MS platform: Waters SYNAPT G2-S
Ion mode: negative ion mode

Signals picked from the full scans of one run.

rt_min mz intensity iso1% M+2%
2.04 379.064 1.2e3 - -
2.04 271.081 1.1e3 - -
2.04 429.102 1.1e3 - -
2.04 393.137 9.9e2 - -
2.04 349.053 8.7e2 - -
2.04 403.123 8.1e2 - -
2.12 231.087 1.5e3 - -
2.12 274.986 1.3e3 - -
2.12 290.070 1.1e3 - -
2.12 149.025 9.5e2 - -
2.12 201.076 6.5e2 - -
2.12 395.027 5.2e2 - -
2.18 199.061 8.5e2 - -
2.18 125.061 6.7e2 - -
2.26 190.051 1.5e3 - -
2.26 150.032 1.3e3 - -
2.26 241.071 7.9e2 - -
2.32 191.034 1.2e3 - -
2.32 129.055 1.2e3 - -
2.32 231.032 1.1e3 - -
2.40 341.032 7.3e2 - -
2.46 285.133 1.5e3 - -
2.46 419.154 1.2e3 - -
2.46 303.086 1.1e3 - -
2.46 175.040 9.6e2 - -
2.46 299.022 9.1e2 - -
2.46 402.147 9.1e2 - -
2.46 257.102 8.3e2 - -
2.46 373.148 5.3e2 - -
2.52 331.047 1.5e3 - -
2.52 181.087 1.3e3 - -
2.52 330.099 9.9e2 - -
2.52 151.076 5.7e2 - -
2.60 227.128 1.0e3 - -
2.60 332.116 9.4e2 - -
2.60 446.208 4.8e2 - -
2.60 343.048 4.8e2 - -
2.66 439.123 1.0e3 - -
2.66 285.006 9.4e2 - -
2.66 318.100 9.0e2 - -
